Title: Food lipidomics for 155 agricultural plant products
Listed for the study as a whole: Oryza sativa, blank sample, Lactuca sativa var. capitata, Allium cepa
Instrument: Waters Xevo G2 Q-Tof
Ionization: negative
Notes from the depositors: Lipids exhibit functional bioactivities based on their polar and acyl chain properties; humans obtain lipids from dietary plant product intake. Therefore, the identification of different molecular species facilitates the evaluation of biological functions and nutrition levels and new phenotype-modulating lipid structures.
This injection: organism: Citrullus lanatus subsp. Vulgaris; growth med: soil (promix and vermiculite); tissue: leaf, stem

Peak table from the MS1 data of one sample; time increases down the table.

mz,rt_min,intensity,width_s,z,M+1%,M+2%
341.0944,1.40,4.2e2,3,-,-,-
563.1756,1.40,3.8e2,3,-,-,-
178.9745,1.41,1.9e2,2,-,-,-
199.8048,1.41,3.7e2,3,-,-,-
562.3152,1.41,2.0e2,3,-,-,-
320.7159,1.42,3.9e2,4,-,-,-
474.2625,1.42,3.6e2,2,-,-,-
297.8689,1.42,2.9e2,3,-,-,-
148.0511,1.42,2.3e2,3,-,-,-
144.8831,1.42,2.9e2,2,-,-,-
101.9337,1.42,2.7e2,2,-,-,-
210.9506,1.42,2.4e2,4,-,-,-
187.8628,1.42,2.0e2,9,-,-,-
669.4502,1.43,2.1e2,1,-,-,-
255.8207,1.43,6.3e2,3,-,-,-
158.9767,1.44,4.6e2,6,-,-,-
563.1711,1.44,4.5e2,2,1,45,-
322.7120,1.44,3.0e2,3,-,-,-
257.8189,1.45,5.4e2,2,-,-,-
134.0328,1.45,2.7e2,2,-,-,-
263.8864,1.45,2.5e2,3,-,-,-
474.2637,1.45,2.5e2,4,-,-,-
162.8381,1.46,3.4e2,4,-,-,-
261.8923,1.47,3.3e2,6,-,-,-
136.0515,1.47,2.8e2,2,-,-,-
146.9651,1.47,2.0e2,3,-,-,-
257.8236,1.47,6.9e2,4,-,-,-
137.0369,1.47,2.5e2,2,-,-,-
106.0401,1.48,3.3e2,2,-,-,-
341.9129,1.49,2.1e2,3,-,-,-
322.7143,1.50,3.6e2,2,-,-,-
299.8640,1.50,2.7e2,3,-,-,-
144.8822,1.50,2.5e2,3,-,-,-
257.8164,1.50,4.6e2,1,-,-,-
299.8672,1.50,2.9e2,2,-,-,-
293.1777,1.50,2.2e2,2,-,-,-
161.8494,1.50,2.0e2,2,-,-,-
259.8168,1.51,2.1e2,3,-,-,-
200.8585,1.51,2.4e2,2,-,-,-
162.8356,1.51,2.4e2,5,-,-,-
